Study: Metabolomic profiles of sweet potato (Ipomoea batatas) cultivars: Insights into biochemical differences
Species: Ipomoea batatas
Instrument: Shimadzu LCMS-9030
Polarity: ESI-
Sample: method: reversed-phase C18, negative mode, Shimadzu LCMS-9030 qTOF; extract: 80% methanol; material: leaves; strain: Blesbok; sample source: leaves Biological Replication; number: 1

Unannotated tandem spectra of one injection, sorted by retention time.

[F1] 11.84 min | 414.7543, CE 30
Top (> 50 %): [252.7775]

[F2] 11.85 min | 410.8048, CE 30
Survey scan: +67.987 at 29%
Top (> 50 %): [200.9295]

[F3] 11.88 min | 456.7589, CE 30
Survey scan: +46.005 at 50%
Top (> 50 %): [180.8985]

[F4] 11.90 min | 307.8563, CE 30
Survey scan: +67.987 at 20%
Top (> 50 %): [129.8800	173.8697]

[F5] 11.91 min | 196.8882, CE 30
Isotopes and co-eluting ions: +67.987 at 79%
Top (> 50 %): [152.8963]

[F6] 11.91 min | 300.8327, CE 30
Top (> 50 %): [166.8453]

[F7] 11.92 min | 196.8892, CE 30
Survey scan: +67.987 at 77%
Top (> 50 %): [152.8956]
High (15–50 %): [127.5511]

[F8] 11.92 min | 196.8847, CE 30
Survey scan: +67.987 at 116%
Top (> 50 %): [152.8950]

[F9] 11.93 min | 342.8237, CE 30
Top (> 50 %): [152.8953]

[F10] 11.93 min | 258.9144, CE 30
Top (> 50 %): [102.9485]

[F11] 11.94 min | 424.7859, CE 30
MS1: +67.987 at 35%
Top (> 50 %): [268.8508]

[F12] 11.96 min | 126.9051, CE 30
Top (> 50 %): [126.9050]

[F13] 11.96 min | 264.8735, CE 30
Top (> 50 %): [152.8967]
High (15–50 %): [189.4575]

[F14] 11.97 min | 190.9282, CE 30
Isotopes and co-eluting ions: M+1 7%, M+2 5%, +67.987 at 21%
Top (> 50 %): [102.9472]
High (15–50 %): [100.9316]

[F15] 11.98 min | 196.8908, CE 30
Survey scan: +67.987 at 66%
Top (> 50 %): [152.8932]

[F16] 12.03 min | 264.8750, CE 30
Top (> 50 %): [152.8938]

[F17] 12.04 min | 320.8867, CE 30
Top (> 50 %): [229.7126]

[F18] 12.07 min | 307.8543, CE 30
Top (> 50 %): [129.8798]

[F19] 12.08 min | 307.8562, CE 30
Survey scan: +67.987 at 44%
Top (> 50 %): [101.9384	173.8690]

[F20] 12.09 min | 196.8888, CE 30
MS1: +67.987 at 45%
Top (> 50 %): [152.8955]

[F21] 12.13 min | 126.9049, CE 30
Top (> 50 %): [126.9058]

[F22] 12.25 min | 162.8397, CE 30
Top (> 50 %): [145.8893]

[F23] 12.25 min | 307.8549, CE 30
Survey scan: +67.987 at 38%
Top (> 50 %): [129.8794]

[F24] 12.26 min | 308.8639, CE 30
Top (> 50 %): [174.8777]

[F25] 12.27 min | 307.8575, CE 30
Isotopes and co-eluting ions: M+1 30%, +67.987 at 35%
Top (> 50 %): [129.8797	173.8729]
High (15–50 %): [104.7720]

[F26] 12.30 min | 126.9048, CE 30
Top (> 50 %): [126.9041]

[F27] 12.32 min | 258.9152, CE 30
Top (> 50 %): [102.9488]

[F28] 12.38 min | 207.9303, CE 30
Top (> 50 %): [101.9403]

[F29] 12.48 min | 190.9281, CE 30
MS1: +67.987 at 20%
Top (> 50 %): [102.9483]

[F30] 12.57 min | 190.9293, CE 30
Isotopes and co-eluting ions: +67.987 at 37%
Top (> 50 %): [102.9496]
